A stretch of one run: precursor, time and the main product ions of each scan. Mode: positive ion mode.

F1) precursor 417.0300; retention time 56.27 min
> 25 %:
345.9767 346.9737 417.0345
≤ 25 %:
109.1159 126.1408 275.0115 328.9630 344.9735

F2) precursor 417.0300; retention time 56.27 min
> 25 %:
328.0857 329.0880
≤ 25 %:
320.8080 327.1640 330.1145 334.7484 347.1271 355.3836 359.4438 360.3672 361.2950 399.8362

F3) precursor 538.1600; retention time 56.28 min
> 25 %:
149.0447 167.0552 281.0509 283.0480 299.0613 300.0617 301.0585 346.9734 417.0342
≤ 25 %:
150.0435 151.0414 169.0515 221.0838 222.0849 223.0654 225.0575 239.0939 282.0508 341.0182 343.0145 344.9751 345.9763 359.0274 360.0283 361.0252 415.0352 416.0350 505.1035

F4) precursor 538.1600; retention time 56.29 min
> 25 %:
505.3042 521.2673
≤ 25 %:
281.1601 282.1557 283.1363 519.8559

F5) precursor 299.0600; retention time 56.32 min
> 25 %:
156.1292 162.0360 172.2108 230.1278

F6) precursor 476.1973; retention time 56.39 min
> 25 %:
149.0447 167.0552 221.0840 225.0427 239.0945 281.0505 295.1026 299.0613 369.1205
≤ 25 %:
95.0856 95.9600 123.1178 143.9578 155.9923 179.9700 195.2009 207.0311 209.0119 227.0215 253.9592 264.9437 285.0103 313.1124 318.9333 355.0680 422.4533

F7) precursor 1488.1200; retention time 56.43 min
> 25 %:
787.0177 787.9175 788.8791 884.8877 885.9991 910.9354 911.9427
≤ 25 %:
309.1014 398.7321 576.8303 744.6978 770.8135 785.3632 904.0623 954.1210 1013.1359 1159.9725 1185.3365 1206.7919 1352.8368 1356.0208 1364.3536 1379.2683 1401.4730 1424.0623 1430.7528 1447.1116 1468.7412

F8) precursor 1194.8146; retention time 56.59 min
> 25 %:
675.5746 729.3851 731.6172 785.3857 841.4387 897.5172
≤ 25 %:
563.3903 619.5718 727.5144 732.3098 784.0411 786.3036 787.7609 839.6342 840.3923 842.3568 843.7512 895.9174 898.3353 899.8911 953.5747

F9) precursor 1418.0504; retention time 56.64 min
> 25 %:
577.7634 700.8301 718.7012
≤ 25 %:
390.4426 559.8206 578.7800 700.0127 717.2723 941.0834

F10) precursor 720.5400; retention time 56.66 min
> 25 %:
184.0731 579.5250
≤ 25 %:
95.0854 97.1014 185.0768 186.0774 577.5236 578.5191

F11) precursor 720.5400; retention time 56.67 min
> 25 %:
578.7811 579.7693
≤ 25 %:
184.1878 185.1139 577.7885 580.5610

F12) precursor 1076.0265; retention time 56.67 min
> 25 %:
480.4330 498.5570 504.5814 538.8501 650.9014 711.1926 734.8231 741.0433 761.0970 761.9678 762.8960 783.8711 796.7222 806.4435 815.0967 827.7499 851.6802 918.1083 963.2390 973.9087 1004.8477 1044.0648 1058.3661
≤ 25 %:
379.7876 387.2612 456.2818 660.6045 1000.2150

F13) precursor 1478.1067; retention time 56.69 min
> 25 %:
718.8254 760.9262 761.8813 786.9839
≤ 25 %:
612.9655 692.8759 693.9429 700.0748 706.7575 719.9054 734.3676 735.0018 744.8757 745.8816 748.8761 753.2209 763.0996 787.8749 800.9933 801.7897 872.9623 944.0186 970.0682 1159.5585 1205.3293 1219.7362 1300.8385 1420.4607

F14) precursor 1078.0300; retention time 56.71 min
> 25 %:
538.7279 574.7225 592.7643 754.8041 1060.0380 1061.6199
≤ 25 %:
275.8865 296.3527 429.3710 441.9109 449.4196 540.7748 563.2563 613.7755 687.8868 726.7722 735.9753 778.1801 872.4923 916.8396 922.9355 924.1154 940.0840 954.8850 1001.9205 1042.0251 1046.1287 1060.8611

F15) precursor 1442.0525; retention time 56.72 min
> 25 %:
577.6862 601.6956 718.6263 724.8003 742.7906
≤ 25 %:
364.4093 578.3619 583.7141 602.6765 700.7897 706.7343 725.6091 741.7457 786.7872 787.8917 789.0944 940.4724 941.1530 965.0983 1196.6553

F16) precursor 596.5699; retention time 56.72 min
> 25 %:
538.6680 561.7023 578.7645 579.7797
≤ 25 %:
123.1476 181.2320 183.9864 272.2787 273.1034 352.6637 405.0380 407.4370 421.6777 452.7191 482.7779 492.8901 494.7295 496.6820 510.7634 520.7531 524.8925 535.6917 536.8890 539.4216 540.6882 550.8909 551.8334 577.8663

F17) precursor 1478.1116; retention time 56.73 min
> 25 %:
760.7830
≤ 25 %:
611.8177 612.9519 690.8669 691.7389 692.8281 700.8424 717.7824 718.8718 732.7974 736.0354 736.7039 744.9855 745.8348 751.7180 753.9235 759.8333 761.5204 774.8536 777.0979 786.8206 787.8928 944.1021 970.0204 1327.1552 1394.4977 1419.6525 1460.6544

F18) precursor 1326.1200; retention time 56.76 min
> 25 %:
786.8438 787.8982 788.9913
≤ 25 %:
539.8556 540.8504 761.8255 785.9314

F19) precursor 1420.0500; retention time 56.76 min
> 25 %:
577.7042 578.7278 579.6948 701.7037 702.8232 718.6060 719.7532 720.7250
≤ 25 %:
337.4196 364.4406 390.4390 461.4006 543.6874 557.6907 560.7031 561.8551 700.8151 760.9584 811.0231 941.1798 942.0831 943.1167 968.1489 969.1094 1028.8032 1037.5320 1279.4786 1350.3718

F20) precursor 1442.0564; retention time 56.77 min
> 25 %:
577.7289 718.7178 726.7891
≤ 25 %:
337.4024 364.4225 390.4153 578.8034 579.7693 585.8360 601.7623 602.8068 603.7972 708.7745 719.8320 720.8075 724.7266 725.8994 742.9194 743.8351 744.8197 786.9276 787.9729 788.8921 942.2461 943.2231 965.2305 966.5675 967.2012

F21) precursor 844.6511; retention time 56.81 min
> 25 %:
659.8945 786.9061
≤ 25 %:
184.2173 658.2663 659.0952 662.0694 746.9927 747.6917 785.0061 785.9384 827.0011

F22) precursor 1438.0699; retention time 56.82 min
> 25 %:
577.6832 578.6985 579.7054 718.7277 719.7573 720.7227

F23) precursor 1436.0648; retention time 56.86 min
> 25 %:
577.7401 578.7264 718.7286 719.7648
≤ 25 %:
579.6010

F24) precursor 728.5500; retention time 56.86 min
> 25 %:
390.4188 391.4049 392.3969 709.7413
≤ 25 %:
337.3823 338.4062 339.4152 388.4273 389.4620 710.7721

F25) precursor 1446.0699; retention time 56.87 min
> 25 %:
577.7352 578.7113 579.7310 718.8314 719.7775 720.7206 726.8562 727.7836 728.7557
≤ 25 %:
390.3868 391.3806 586.7571 587.8101 605.8136 718.1576 726.1497 745.8723 787.8872 967.2847 968.1514 969.1392

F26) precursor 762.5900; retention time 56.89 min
> 25 %:
184.1484 185.0906
≤ 25 %:
186.1066

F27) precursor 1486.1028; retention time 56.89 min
> 25 %:
577.7358 627.7518 718.6685 768.7631
≤ 25 %:
339.3801 603.8540 628.6469 760.9408 767.4373 786.9062 1468.0261

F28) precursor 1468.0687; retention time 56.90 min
> 25 %:
577.7148 718.6942 750.7147
≤ 25 %:
361.4024 578.5889 601.7607 603.6952 609.7096 627.7211 700.6864 706.7703 724.7454 726.8068 732.8665 742.7289 744.7947 768.7158 786.8334 967.0963 991.1084

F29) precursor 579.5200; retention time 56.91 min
> 25 %:
135.1437 239.2958 240.2977 504.6588
≤ 25 %:
121.1305 137.1678 151.1473 163.1681 522.7836 560.8321 561.7307

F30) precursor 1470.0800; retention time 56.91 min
> 25 %:
603.7202 726.7711 744.7683
≤ 25 %:
361.4279 390.3949 391.4640 577.7583 578.7339 579.6691 585.8699 602.7904 610.7388 611.8433 628.8684 718.6759 719.7354 720.8353 725.7715 743.0767 750.8109 751.7797 752.8710 769.7949 786.8738 787.9728 968.0920 969.1301 993.2013

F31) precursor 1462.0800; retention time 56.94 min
> 25 %:
577.7252 603.7258 718.7365 744.7727
≤ 25 %:
602.7609 604.6418 717.8015 743.8302

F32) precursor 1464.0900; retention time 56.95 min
> 25 %:
577.7863 578.7034 579.7258 603.7389 604.7816 605.7134 718.8154 719.7877 744.8427 745.7469 746.7953
≤ 25 %:
606.5737 717.7872 720.7685 743.8707 1323.4266

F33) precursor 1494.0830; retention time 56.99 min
> 25 %:
603.7728 627.7239 726.7697 734.8082 744.7291 750.7275 760.8127 768.7488
≤ 25 %:
577.8852 609.8534 706.9496 707.9353 718.8888 732.7773 733.8748 745.8315 748.9313 751.6970 761.8411 774.6218 775.9789 776.9365 786.9103 787.8922 992.5879 993.2404 1017.0873 1353.5215

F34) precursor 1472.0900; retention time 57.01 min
> 25 %:
603.6750 604.7007 605.6608 726.7997 727.7849 744.7411 745.8455 746.8420
≤ 25 %:
338.3916 388.4474 389.4366 390.3633 391.3974 392.4790 585.7980 586.7719 587.8966 709.5430 725.9858 728.7638 752.7593 787.8281 993.1505 994.2902 995.1439

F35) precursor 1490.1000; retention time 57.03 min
> 25 %:
603.7296 604.7175 605.7428 744.8096 745.7783 746.7731
≤ 25 %:
744.0997

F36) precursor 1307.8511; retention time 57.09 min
> 25 %:
786.9349 1017.2021
≤ 25 %:
305.3654 415.7141 420.2015 504.9575 521.5493 522.7227 735.4979 761.3636 773.8446 787.9645 812.9827 890.2283 1013.1433 1015.1469 1016.1232 1022.5754 1024.7743 1071.1708 1107.2653 1120.8199 1196.6420 1205.3239 1223.5013 1268.5842 1273.6877 1290.4233

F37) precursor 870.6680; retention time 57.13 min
> 25 %:
685.9167 812.8723
≤ 25 %:
184.1198 310.2534 391.4152 532.7781 541.7466 549.7236 558.7496 561.8242 565.0536 584.9033 586.9420 605.0326 616.9226 630.6818 684.8256 723.9355 758.7189 792.8831 794.9176 797.0626 808.9500 811.0188 811.7916 838.8458 852.4740 853.0962

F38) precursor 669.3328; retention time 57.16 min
> 25 %:
295.3386 340.0975 652.3102
≤ 25 %:
296.2058 650.7886

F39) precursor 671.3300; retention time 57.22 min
> 25 %:
653.7924 654.6010
≤ 25 %:
340.1801 341.2618 342.2910 429.6846 613.7629 636.8962 652.6398 655.2178

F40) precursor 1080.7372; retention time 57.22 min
> 25 %:
576.7994 1063.0121
≤ 25 %:
558.7516 594.7006 738.9381 756.8822 901.0549 918.9506 1063.9838

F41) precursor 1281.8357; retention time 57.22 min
> 25 %:
745.5926 770.8898 786.9979 991.1379 1081.1666 1264.1322
≤ 25 %:
380.3875 570.6331 596.7186 663.9626 690.4652 695.1665 789.3893 800.8170 814.8889 888.4768 908.5829 999.9705 1002.7418 1008.0620 1009.0648 1022.3370 1035.2432 1179.4215 1190.9923 1207.4937 1231.7540 1243.7489

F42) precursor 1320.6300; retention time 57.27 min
> 25 %:
735.5717 786.9611 787.9546 1029.0129 1030.0730 1076.3876 1196.1614
≤ 25 %:
325.6646 397.7705 405.4571 516.2992 584.8195 587.0259 606.7937 644.5505 670.6611 682.7765 760.5964 762.9381 770.7354 792.9724 813.1136 1093.1971 1102.4597 1116.2113 1144.6276 1207.7920 1299.7408

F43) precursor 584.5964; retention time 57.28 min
> 25 %:
482.6782 496.7089 528.5668 566.8052
≤ 25 %:
297.1169 436.6548 450.7027 452.6612 464.7230 466.6790 468.6923 478.8198 480.7366 483.2846 497.3911 506.8009 510.7436 522.7725 524.7394 527.5854 538.7389 548.7996 550.9002 552.8635 565.8785 567.7018

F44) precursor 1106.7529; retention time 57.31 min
> 25 %:
502.0283 517.5807 546.3781 562.7419 603.0317 618.7484 619.7886 621.0010 695.9688 778.6355 824.1423 851.5636 870.8005 944.9937 960.9313 964.6210 1074.5167 1088.0931 1088.9756
≤ 25 %:
290.0013 301.2822 315.3808 322.3787 548.3117 934.1536 1007.2126 1043.9131 1054.0107

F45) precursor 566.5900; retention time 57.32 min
> 25 %:
548.7738 549.6865
≤ 25 %:
510.4164 531.6492 547.7812

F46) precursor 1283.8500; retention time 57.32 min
> 25 %:
464.3445 647.8525 657.8190 718.8066 789.1123 880.6582 901.2715 919.0957 1018.6486 1050.8263 1070.2883 1171.6455 1224.3297 1265.6593 1266.3783
≤ 25 %:
479.5167 608.1080 756.7401 797.5256 1001.1759 1017.4205 1094.7577 1111.8303 1122.1884 1139.6489 1143.2432 1202.0856 1203.7350

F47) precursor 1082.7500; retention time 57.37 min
> 25 %:
1065.0000
≤ 25 %:
560.1316 576.9258 577.8919 578.7500 594.9188 596.8257 740.8733 758.8523 885.4567 903.1538 915.2345 921.0046 944.1276 1055.5068

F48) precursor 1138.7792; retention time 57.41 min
> 25 %:
309.3453 652.6669 673.7068 746.0509 786.7048 799.5638 957.2004 1080.1420 1121.0103
≤ 25 %:
283.3180 353.3329 420.2988 507.6726 594.7629 606.1046 634.6122 776.7996 796.9342 800.7842 812.7820 817.7754 880.8398 882.1245 956.2904 1002.7104 1028.4816 1063.1479 1077.1066

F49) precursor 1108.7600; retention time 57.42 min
> 25 %:
325.1697 506.4525 603.7250 605.0709 621.2182 800.3107 815.6494 825.8207 828.2316 895.4001 908.5936 953.8325 981.0769 999.3248 1003.9244 1050.4269 1052.1407 1076.8402 1089.8285
≤ 25 %:
394.8586 500.6657 556.3395 581.7313 672.2049 960.4098 1023.0010 1045.8263 1105.3973

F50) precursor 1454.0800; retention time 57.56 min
> 25 %:
364.4268 726.7133 727.7892 728.7601
≤ 25 %:
363.4300 366.3964 585.7639 586.7784 587.8293 709.8276 710.8325 718.9226 719.9075 720.9586 734.8176 735.8099 736.8811 750.0941 786.9009 796.9634 812.9176 813.8569 949.1981 950.0835 951.1550 975.1592 976.0861 1304.7428

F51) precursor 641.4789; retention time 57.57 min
> 25 %:
585.6277 623.0025 623.8035
≤ 25 %:
267.2633 284.3287 285.2774 340.3372 473.4545 510.8428 524.8732 527.0599 529.6442 531.7810 555.8080 567.6491 568.8763 569.9211 582.0251 582.7945 583.7124 584.7339 586.5824 599.9092 605.1064 605.9085 624.6445

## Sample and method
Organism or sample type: Homo sapiens
Acquired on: LTQ Orbitrap Velos
Treatment: icMERS-CoV infection
Method: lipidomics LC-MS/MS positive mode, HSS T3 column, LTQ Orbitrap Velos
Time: 0 h
Material: primary human airway epithelial cells
Title: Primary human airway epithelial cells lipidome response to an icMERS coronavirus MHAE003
